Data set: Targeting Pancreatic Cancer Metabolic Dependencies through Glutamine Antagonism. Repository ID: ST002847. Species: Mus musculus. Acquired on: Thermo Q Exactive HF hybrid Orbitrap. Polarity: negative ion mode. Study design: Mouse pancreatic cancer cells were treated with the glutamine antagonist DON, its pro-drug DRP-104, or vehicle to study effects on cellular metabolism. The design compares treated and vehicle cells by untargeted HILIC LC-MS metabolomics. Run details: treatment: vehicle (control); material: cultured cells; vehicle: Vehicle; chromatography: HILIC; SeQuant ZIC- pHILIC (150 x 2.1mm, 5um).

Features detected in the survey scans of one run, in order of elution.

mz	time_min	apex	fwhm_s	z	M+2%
78.0176	14.26	4.6e4	14	-	-
445.0140	14.28	1.4e5	10	1	-
429.0864	14.28	1.0e5	14	1	13
132.0289	14.28	5.1e4	12	-	-
121.9421	14.28	4.5e4	12	-	-
134.8636	14.28	3.8e4	22	-	-
96.9516	14.30	1.4e5	10	-	-
275.0878	14.30	1.4e5	12	1	-
199.9685	14.30	1.2e5	13	-	-
121.9201	14.30	5.6e4	16	-	-
166.9739	14.32	5.1e4	25	-	-
203.9755	14.32	3.5e4	14	-	-
184.9390	14.35	7.8e4	10	-	-
426.0116	14.35	4.6e4	17	-	-
78.0410	14.35	3.7e4	5	-	-
121.9436	14.35	3.2e4	13	-	-
342.9282	14.37	6.2e4	17	-	-
121.9211	14.37	5.1e4	6	-	-
121.8979	14.37	4.1e4	14	-	-
78.9454	14.39	1.1e5	16	-	-
244.9516	14.39	1.0e5	27	-	-
184.9403	14.39	6.9e4	10	-	-
94.9631	14.39	6.6e4	11	-	-
134.8643	14.39	6.4e4	18	-	-
166.9745	14.39	5.3e4	22	-	-
176.8934	14.39	3.8e4	11	-	-
78.0181	14.39	3.7e4	10	-	-
174.9888	14.39	3.1e4	10	-	-
402.8947	14.39	2.7e4	25	-	-
374.8456	14.41	8.9e4	45	1	-
174.9370	14.41	4.6e4	26	-	-
91.0369	14.41	4.1e4	12	-	-
78.0410	14.41	3.1e4	14	-	-
396.8528	14.41	3.0e4	27	-	-
198.9171	14.43	1.6e5	36	-	-
78.9450	14.43	1.1e5	21	-	-
118.9503	14.43	6.0e4	31	-	-
78.0290	14.43	3.2e4	14	-	-
372.8566	14.43	2.7e4	29	1	-
505.9866	14.45	1.4e5	38	-	-
